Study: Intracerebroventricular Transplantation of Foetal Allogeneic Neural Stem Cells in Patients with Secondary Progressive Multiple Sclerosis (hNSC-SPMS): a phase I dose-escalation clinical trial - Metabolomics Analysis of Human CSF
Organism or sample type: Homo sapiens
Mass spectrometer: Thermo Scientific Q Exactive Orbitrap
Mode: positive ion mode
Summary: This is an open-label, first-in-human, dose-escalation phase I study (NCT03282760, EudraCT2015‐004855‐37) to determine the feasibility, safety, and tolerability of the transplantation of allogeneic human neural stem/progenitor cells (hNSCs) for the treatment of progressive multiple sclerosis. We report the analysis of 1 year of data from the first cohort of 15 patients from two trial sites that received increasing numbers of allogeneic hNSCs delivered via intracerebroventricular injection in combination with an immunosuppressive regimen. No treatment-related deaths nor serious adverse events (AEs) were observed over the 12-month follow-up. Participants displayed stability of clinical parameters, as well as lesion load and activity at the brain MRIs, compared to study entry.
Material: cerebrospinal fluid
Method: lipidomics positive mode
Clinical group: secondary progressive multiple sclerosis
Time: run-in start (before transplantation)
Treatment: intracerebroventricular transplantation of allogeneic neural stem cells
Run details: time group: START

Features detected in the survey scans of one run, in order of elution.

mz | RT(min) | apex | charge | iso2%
329.1264 | 1.20 | 2.2e5 | - | -
265.0892 | 1.20 | 2.2e5 | - | -
192.9795 | 1.20 | 2.1e5 | - | -
343.0894 | 1.20 | 2.1e5 | - | -
266.0868 | 1.20 | 2.1e5 | - | -
192.0912 | 1.20 | 2.1e5 | - | -
253.9964 | 1.20 | 2.1e5 | - | -
140.0018 | 1.20 | 2.0e5 | - | -
287.0967 | 1.20 | 2.0e5 | - | -
170.0342 | 1.20 | 1.9e5 | - | -
153.0209 | 1.20 | 1.8e5 | - | -
177.1251 | 1.20 | 1.8e5 | - | -
254.0141 | 1.20 | 1.8e5 | - | -
288.0785 | 1.20 | 1.8e5 | - | -
133.0134 | 1.20 | 1.8e5 | - | -
251.0031 | 1.20 | 1.6e5 | - | -
308.0255 | 1.20 | 1.4e5 | - | -
270.0677 | 1.20 | 1.4e5 | - | -
193.0502 | 1.20 | 1.4e5 | - | -
289.0758 | 1.20 | 1.2e5 | - | -
210.0108 | 1.20 | 1.2e5 | - | -
417.1232 | 1.20 | 1.2e5 | - | -
194.0474 | 1.20 | 1.1e5 | - | -
269.9774 | 1.20 | 1.1e5 | - | -
234.0069 | 1.20 | 1.0e5 | - | -
247.0121 | 1.20 | 1.0e5 | - | -
265.0189 | 1.20 | 9.6e4 | - | -
271.0654 | 1.20 | 9.2e4 | - | -
290.0584 | 1.20 | 9.1e4 | - | -
272.0480 | 1.20 | 9.1e4 | - | -
208.0395 | 1.20 | 8.5e4 | - | -
438.6123 | 1.20 | 8.4e4 | - | -
176.9848 | 1.20 | 8.0e4 | - | -
286.0089 | 1.20 | 7.8e4 | - | -
206.0435 | 1.20 | 7.3e4 | - | -
235.1180 | 1.20 | 7.2e4 | - | -
359.0646 | 1.20 | 7.0e4 | - | -
333.0849 | 1.20 | 6.9e4 | - | -
211.9903 | 1.20 | 6.8e4 | - | -
194.0705 | 1.20 | 6.7e4 | - | -
253.1457 | 1.20 | 6.3e4 | - | -
291.0559 | 1.20 | 5.9e4 | - | -
479.3195 | 1.20 | 5.8e4 | - | -
308.1163 | 1.20 | 5.0e4 | - | -
173.1285 | 1.20 | 4.3e4 | - | -
523.0969 | 1.20 | 4.3e4 | - | -
447.1646 | 1.20 | 4.2e4 | - | -
184.0455 | 1.20 | 4.1e4 | - | -
163.0634 | 1.20 | 2.9e4 | - | -
473.0813 | 1.23 | 1.6e5 | - | -
268.0889 | 1.23 | 1.0e5 | - | -
382.0442 | 1.23 | 9.6e4 | 1 | -
401.0754 | 1.23 | 7.2e4 | - | -
237.0793 | 1.23 | 6.9e4 | - | -
597.2008 | 1.23 | 4.1e4 | - | -
279.2319 | 1.23 | 2.9e4 | - | -
161.0658 | 1.25 | 2.1e5 | - | -
357.2998 | 1.25 | 1.7e5 | 1 | -
397.2927 | 1.25 | 1.6e5 | - | -
411.2503 | 1.25 | 1.6e5 | - | -
361.0076 | 1.25 | 1.5e5 | - | -
341.0178 | 1.25 | 1.2e5 | - | -
455.2534 | 1.25 | 8.9e4 | - | -
431.3479 | 1.25 | 8.4e4 | - | -
533.1386 | 1.25 | 7.9e4 | - | -
397.2005 | 1.25 | 6.1e4 | - | -
374.2983 | 1.25 | 4.9e4 | - | -
269.2112 | 1.25 | 4.5e4 | - | -
299.2580 | 1.25 | 4.4e4 | - | -
342.0713 | 1.25 | 4.2e4 | - | -
290.2688 | 1.25 | 3.5e4 | - | -
367.2455 | 1.25 | 3.4e4 | - | -
228.2323 | 1.25 | 3.3e4 | - | -
449.0781 | 1.25 | 2.9e4 | - | -
390.3212 | 1.27 | 9.3e4 | - | -
265.2523 | 1.27 | 7.8e4 | - | -
419.2619 | 1.27 | 4.0e4 | - | -
184.0568 | 1.27 | 3.4e4 | - | -
485.2727 | 1.27 | 2.8e4 | - | -
330.1269 | 1.27 | 2.7e4 | - | -
762.1782 | 1.29 | 3.0e4 | - | -
371.3156 | 1.29 | 2.9e4 | - | -
144.0325 | 1.29 | 2.9e4 | - | -
271.2265 | 1.29 | 2.7e4 | - | -
411.0100 | 1.31 | 4.5e4 | - | -
248.0049 | 1.31 | 4.2e4 | - | -
166.0544 | 1.31 | 3.9e4 | - | -
286.9965 | 1.31 | 3.1e4 | - | -
471.0605 | 1.31 | 3.1e4 | - | -
225.1597 | 1.31 | 3.0e4 | - | -
437.2728 | 1.31 | 2.8e4 | - | -
288.9920 | 1.33 | 3.6e4 | - | -
249.1847 | 1.33 | 3.5e4 | - | -
330.0087 | 1.33 | 3.5e4 | - | -
158.1176 | 1.33 | 3.0e4 | - | -
467.2620 | 1.33 | 2.7e4 | - | -
556.4416 | 1.33 | 2.7e4 | - | -
426.9869 | 1.33 | 2.6e4 | - | -
326.0934 | 1.35 | 8.3e4 | 1 | -
389.0156 | 1.35 | 6.2e4 | - | -
322.9898 | 1.35 | 5.3e4 | - | -
205.0859 | 1.35 | 4.2e4 | - | -
301.1406 | 1.35 | 4.1e4 | - | -
313.1435 | 1.35 | 4.1e4 | - | -
183.0115 | 1.35 | 3.2e4 | - | -
431.0036 | 1.35 | 3.2e4 | - | -
198.9890 | 1.35 | 3.1e4 | - | -
286.0784 | 1.35 | 2.7e4 | - | -
335.1253 | 1.37 | 4.3e4 | - | -
219.0302 | 1.37 | 4.0e4 | - | -
269.2474 | 1.37 | 3.8e4 | - | -
331.0040 | 1.37 | 3.0e4 | - | -
361.1016 | 1.37 | 2.7e4 | - | -
468.3896 | 1.37 | 2.4e4 | - | -
143.0357 | 1.37 | 2.2e4 | - | -
471.0186 | 1.37 | 2.1e4 | - | -
348.0387 | 1.37 | 2.1e4 | - | -
130.1591 | 1.37 | 1.9e4 | - | -
191.1066 | 1.39 | 9.5e4 | - | -
496.3396 | 1.39 | 7.8e4 | - | -
486.0947 | 1.39 | 7.4e4 | - | -
303.0774 | 1.39 | 5.4e4 | - | -
367.0703 | 1.39 | 5.0e4 | - | -
241.2160 | 1.39 | 2.4e4 | - | -
251.1638 | 1.41 | 7.5e4 | - | -
204.9934 | 1.41 | 2.9e4 | - | -
642.2102 | 1.41 | 2.6e4 | - | -
186.0794 | 1.44 | 2.2e5 | - | -
245.1411 | 1.44 | 7.1e4 | - | -
377.1958 | 1.44 | 3.4e4 | - | -
209.0809 | 1.44 | 3.2e4 | - | -
146.1539 | 1.44 | 2.5e4 | - | -
279.1479 | 1.44 | 2.3e4 | - | -
561.1102 | 1.46 | 2.2e5 | 1 | 27
521.1179 | 1.46 | 2.2e5 | 1 | 28
556.1543 | 1.46 | 1.9e5 | - | -
597.1808 | 1.46 | 1.3e5 | 1 | -
577.0841 | 1.46 | 1.1e5 | - | -
503.0660 | 1.46 | 4.2e4 | - | -
201.0971 | 1.46 | 2.7e4 | - | -
243.1190 | 1.46 | 2.3e4 | - | -
399.3467 | 1.46 | 2.2e4 | - | -
385.2432 | 1.48 | 1.9e5 | - | -
487.0928 | 1.48 | 1.4e5 | 1 | -
447.0991 | 1.48 | 1.4e5 | - | -
670.2175 | 1.48 | 4.6e4 | - | -
503.1067 | 1.48 | 3.4e4 | - | -
381.1670 | 1.48 | 3.1e4 | - | -
618.1006 | 1.50 | 1.9e5 | 1 | -
422.1330 | 1.50 | 1.5e5 | - | -
210.1202 | 1.50 | 3.9e4 | - | -
204.0901 | 1.50 | 3.8e4 | - | -
201.0629 | 1.50 | 3.4e4 | - | -
633.1511 | 1.52 | 7.9e4 | - | -
153.0205 | 1.52 | 7.8e4 | - | -
248.9876 | 1.54 | 1.6e5 | - | -
269.9776 | 1.54 | 1.4e5 | - | -
268.0889 | 1.54 | 1.3e5 | - | -
345.1018 | 1.54 | 1.3e5 | - | -
289.0762 | 1.54 | 1.2e5 | - | -
361.1159 | 1.54 | 9.8e4 | - | -
339.0927 | 1.54 | 9.2e4 | - | -
526.3162 | 1.54 | 7.0e4 | - | -
482.4047 | 1.54 | 5.5e4 | - | -
332.1065 | 1.54 | 5.0e4 | - | -
158.0488 | 1.54 | 4.5e4 | - | -
158.9725 | 1.54 | 4.5e4 | - | -
359.0622 | 1.56 | 2.6e5 | - | -
357.0497 | 1.56 | 2.6e5 | 1 | -
242.0728 | 1.56 | 2.6e5 | - | -
125.1002 | 1.56 | 2.4e5 | - | -
545.1205 | 1.56 | 2.3e5 | - | -
308.0256 | 1.56 | 2.1e5 | - | -
265.0895 | 1.56 | 2.1e5 | - | -
185.0821 | 1.56 | 1.9e5 | - | -
253.9964 | 1.56 | 1.9e5 | - | -
254.0140 | 1.56 | 1.8e5 | - | -
496.1700 | 1.56 | 1.6e5 | - | -
546.1211 | 1.56 | 1.6e5 | - | -
265.0181 | 1.56 | 1.5e5 | - | -
523.0684 | 1.56 | 1.4e5 | - | -
286.0091 | 1.56 | 1.3e5 | - | -
134.6391 | 1.56 | 1.2e5 | - | -
438.6118 | 1.56 | 1.1e5 | - | -
536.2194 | 1.56 | 1.0e5 | - | -
325.0225 | 1.56 | 9.4e4 | - | -
247.0118 | 1.56 | 9.1e4 | - | -
178.4749 | 1.56 | 9.1e4 | - | -
522.2044 | 1.56 | 7.9e4 | - | -
175.0397 | 1.56 | 6.4e4 | - | -
308.1163 | 1.56 | 6.0e4 | - | -
705.2114 | 1.56 | 4.9e4 | - | -
203.0876 | 1.56 | 4.6e4 | - | -
221.0865 | 1.56 | 4.4e4 | - | -
194.0299 | 1.58 | 2.6e5 | - | -
177.1250 | 1.58 | 2.5e5 | - | -
286.0991 | 1.58 | 2.3e5 | - | -
357.2998 | 1.58 | 2.3e5 | 1 | -
253.0161 | 1.58 | 2.1e5 | - | -
288.0786 | 1.58 | 1.7e5 | - | -
266.0867 | 1.58 | 1.5e5 | - | -
208.0399 | 1.58 | 1.3e5 | - | -
235.1178 | 1.58 | 1.1e5 | - | -
206.0434 | 1.58 | 1.0e5 | - | -
143.0551 | 1.58 | 9.3e4 | - | -
270.9753 | 1.58 | 9.0e4 | - | -
327.0564 | 1.58 | 8.9e4 | - | -
194.0705 | 1.58 | 8.7e4 | - | -
329.0354 | 1.58 | 8.2e4 | - | -
295.1754 | 1.58 | 7.8e4 | - | -
538.1988 | 1.58 | 7.4e4 | - | -
632.1907 | 1.58 | 6.9e4 | - | -
272.0478 | 1.58 | 6.6e4 | - | -
273.0273 | 1.58 | 6.4e4 | - | -
417.0334 | 1.58 | 6.2e4 | - | -
176.0193 | 1.58 | 5.7e4 | - | -
150.7309 | 1.58 | 5.5e4 | - | -
172.0134 | 1.58 | 4.9e4 | - | -
331.1055 | 1.60 | 2.3e5 | - | -
193.0502 | 1.60 | 1.8e5 | - | -
270.0681 | 1.60 | 1.6e5 | - | -
271.0655 | 1.60 | 1.3e5 | - | -
267.9979 | 1.60 | 1.1e5 | - | -
234.0068 | 1.60 | 1.1e5 | - | -
290.0584 | 1.60 | 1.1e5 | - | -
176.9849 | 1.60 | 9.1e4 | - | -
255.1077 | 1.60 | 8.7e4 | - | -
291.0559 | 1.60 | 7.8e4 | - | -
434.0639 | 1.60 | 6.5e4 | - | -
344.0874 | 1.60 | 6.4e4 | - | -
327.1471 | 1.60 | 4.6e4 | - | -
263.1338 | 1.60 | 4.2e4 | - | -
238.0782 | 1.62 | 1.5e5 | - | -
239.0759 | 1.62 | 1.3e5 | - | -
461.2894 | 1.62 | 5.1e4 | - | -
438.3782 | 1.62 | 3.9e4 | - | -
596.2232 | 1.62 | 3.8e4 | - | -
413.0731 | 1.64 | 2.7e5 | - | -
449.0791 | 1.64 | 2.7e5 | 1 | 22
361.0074 | 1.64 | 2.2e5 | - | -
589.3268 | 1.64 | 1.8e5 | - | -
473.0816 | 1.64 | 1.4e5 | - | -
390.3209 | 1.64 | 1.4e5 | - | -
401.0754 | 1.64 | 1.3e5 | - | -
471.0602 | 1.64 | 1.3e5 | - | -
531.2738 | 1.64 | 1.1e5 | - | -
397.2928 | 1.64 | 1.0e5 | - | -
344.9764 | 1.64 | 8.2e4 | - | -
489.0579 | 1.64 | 8.2e4 | - | -
466.1038 | 1.64 | 7.7e4 | - | -
533.1388 | 1.64 | 7.7e4 | - | -
436.0556 | 1.64 | 7.3e4 | - | -
342.9979 | 1.64 | 5.3e4 | - | -
211.1438 | 1.64 | 3.7e4 | - | -
556.4414 | 1.64 | 3.2e4 | - | -
373.2945 | 1.66 | 2.3e5 | - | -
339.2891 | 1.66 | 9.5e4 | - | -
431.3479 | 1.66 | 9.4e4 | - | -
670.2194 | 1.66 | 5.8e4 | - | -
383.0459 | 1.66 | 4.2e4 | - | -
413.2660 | 1.66 | 4.1e4 | - | -
203.0764 | 1.68 | 4.2e4 | - | -
371.3153 | 1.68 | 3.7e4 | - | -
322.9896 | 1.68 | 3.4e4 | - | -
204.0900 | 1.68 | 3.2e4 | - | -
387.3101 | 1.70 | 2.4e5 | - | -
427.3030 | 1.70 | 1.0e5 | - | -
337.0749 | 1.70 | 8.4e4 | - | -
523.1159 | 1.70 | 4.6e4 | - | -
418.2222 | 1.70 | 4.4e4 | - | -
342.0714 | 1.70 | 4.3e4 | - | -
635.1287 | 1.72 | 2.3e5 | 1 | -
595.1364 | 1.72 | 1.7e5 | 1 | -
651.1023 | 1.72 | 1.3e5 | 1 | -
583.1540 | 1.72 | 1.1e5 | - | -
669.2209 | 1.72 | 8.8e4 | - | -
303.0775 | 1.72 | 4.8e4 | - | -
367.0705 | 1.72 | 4.0e4 | - | -
205.0859 | 1.72 | 3.5e4 | - | -
206.0273 | 1.72 | 2.6e4 | - | -
542.1028 | 1.74 | 9.9e4 | - | -
299.2578 | 1.74 | 6.0e4 | - | -
172.1331 | 1.74 | 5.6e4 | - | -
344.9847 | 1.74 | 5.6e4 | - | -
505.1771 | 1.74 | 5.4e4 | - | -
297.2784 | 1.74 | 4.3e4 | - | -
281.2475 | 1.74 | 4.2e4 | - | -
447.0997 | 1.77 | 1.5e5 | 1 | -
264.1722 | 1.77 | 4.9e4 | - | -
341.3052 | 1.77 | 4.7e4 | - | -
227.1058 | 1.77 | 3.5e4 | - | -
210.1203 | 1.77 | 3.3e4 | - | -
521.1176 | 1.79 | 1.5e5 | 1 | -
279.1478 | 1.79 | 3.4e4 | - | -
413.2749 | 1.81 | 2.5e5 | - | -
267.9971 | 1.81 | 2.0e5 | - | -
173.1283 | 1.81 | 4.3e4 | - | -
128.1070 | 1.81 | 2.9e4 | - | -
226.0463 | 1.83 | 2.7e5 | - | -
524.1352 | 1.83 | 2.5e5 | - | -
418.1250 | 1.83 | 1.9e5 | - | -
207.0266 | 1.83 | 1.8e5 | - | -
585.2034 | 1.83 | 1.8e5 | - | -
506.1052 | 1.83 | 1.7e5 | - | -
147.0624 | 1.83 | 1.5e5 | - | -
704.2115 | 1.83 | 1.4e5 | - | -
268.9951 | 1.83 | 1.1e5 | - | -
250.9671 | 1.83 | 8.8e4 | - | -
148.0651 | 1.83 | 8.5e4 | - | -
221.0851 | 1.83 | 7.7e4 | - | -
239.1487 | 1.83 | 5.0e4 | - | -
158.1174 | 1.83 | 4.3e4 | - | -
267.9887 | 1.83 | 3.7e4 | - | -
570.4576 | 1.85 | 6.4e4 | - | -
146.1538 | 1.85 | 4.6e4 | - | -
228.1593 | 1.85 | 4.1e4 | - | -
168.1018 | 1.85 | 3.3e4 | - | -
370.8980 | 1.87 | 2.5e5 | 1 | -
385.2431 | 1.89 | 2.0e5 | - | -
303.2528 | 1.89 | 1.3e5 | - | -
265.0181 | 1.89 | 1.2e5 | - | -
422.1337 | 1.89 | 1.1e5 | - | -
169.1699 | 1.89 | 4.9e4 | - | -
285.0268 | 1.91 | 2.5e5 | - | -
266.0869 | 1.91 | 1.9e5 | - | -
181.0710 | 1.91 | 1.5e5 | - | -
288.0793 | 1.91 | 1.5e5 | - | -
253.0165 | 1.91 | 1.3e5 | - | -
286.0090 | 1.91 | 1.1e5 | - | -
254.0141 | 1.91 | 1.0e5 | - | -
235.1178 | 1.91 | 1.0e5 | - | -
178.4750 | 1.91 | 8.9e4 | - | -
272.0474 | 1.91 | 8.6e4 | - | -
526.4315 | 1.91 | 6.9e4 | - | -
339.0927 | 1.91 | 6.7e4 | - | -
201.0628 | 1.91 | 3.6e4 | - | -
525.0948 | 1.93 | 2.6e5 | - | -
230.9981 | 1.93 | 2.3e5 | - | -
265.0891 | 1.93 | 2.3e5 | - | -
212.0807 | 1.93 | 2.2e5 | - | -
192.9798 | 1.93 | 2.2e5 | - | -
433.0822 | 1.93 | 2.2e5 | - | -
357.0488 | 1.93 | 2.2e5 | 1 | -
152.0236 | 1.93 | 2.0e5 | - | -
308.0259 | 1.93 | 2.0e5 | - | -
252.0348 | 1.93 | 1.9e5 | - | -
177.1250 | 1.93 | 1.9e5 | - | -
303.0547 | 1.93 | 1.9e5 | - | -
133.0134 | 1.93 | 1.9e5 | - | -
238.0782 | 1.93 | 1.8e5 | - | -
153.0033 | 1.93 | 1.7e5 | - | -
511.1861 | 1.93 | 1.5e5 | - | -
239.0759 | 1.93 | 1.5e5 | - | -
324.9860 | 1.93 | 1.5e5 | - | -
248.9875 | 1.93 | 1.4e5 | - | -
170.0341 | 1.93 | 1.4e5 | - | -
285.0446 | 1.93 | 1.3e5 | - | -
153.0209 | 1.93 | 1.2e5 | - | -
522.2042 | 1.93 | 1.2e5 | - | -
171.0314 | 1.93 | 1.2e5 | - | -
208.0398 | 1.93 | 1.1e5 | - | -
134.6391 | 1.93 | 1.1e5 | - | -
268.0892 | 1.93 | 1.1e5 | - | -
194.0299 | 1.93 | 1.1e5 | - | -
176.9849 | 1.93 | 1.0e5 | - | -
345.0674 | 1.93 | 9.6e4 | - | -
269.9774 | 1.93 | 9.6e4 | - | -
377.1957 | 1.93 | 8.5e4 | - | -
545.0799 | 1.93 | 8.2e4 | - | -
194.0473 | 1.93 | 7.6e4 | - | -
438.6116 | 1.93 | 7.4e4 | - | -
270.9750 | 1.93 | 6.9e4 | - | -
295.1752 | 1.93 | 6.3e4 | - | -
198.2043 | 1.93 | 4.9e4 | - | -
709.1479 | 1.95 | 2.2e5 | 1 | -
745.2178 | 1.95 | 1.9e5 | 1 | -
357.3000 | 1.95 | 1.0e5 | - | -
438.3783 | 1.95 | 8.3e4 | - | -
360.0274 | 1.97 | 2.7e5 | - | -
415.3411 | 1.97 | 1.2e5 | - | -
361.0069 | 1.97 | 1.0e5 | - | -
482.4043 | 1.97 | 7.9e4 | - | -
185.0857 | 1.97 | 7.8e4 | - | -
223.1576 | 1.97 | 7.6e4 | - | -
419.0849 | 1.97 | 6.7e4 | - | -
269.0865 | 1.97 | 6.7e4 | - | -
332.1194 | 1.97 | 5.8e4 | - | -
419.2621 | 1.97 | 5.4e4 | - | -
269.2108 | 1.97 | 4.2e4 | - | -
475.0942 | 1.99 | 2.6e5 | - | -
449.0793 | 1.99 | 2.6e5 | 1 | 21
561.0971 | 1.99 | 2.5e5 | 1 | -
449.0966 | 1.99 | 2.3e5 | - | -
401.0755 | 1.99 | 2.2e5 | - | -
523.0690 | 1.99 | 1.8e5 | - | -
344.9768 | 1.99 | 1.6e5 | - | -
382.0438 | 1.99 | 1.6e5 | - | -
433.0469 | 1.99 | 1.4e5 | - | -
595.1373 | 1.99 | 9.4e4 | - | -
491.1255 | 1.99 | 8.8e4 | - | -
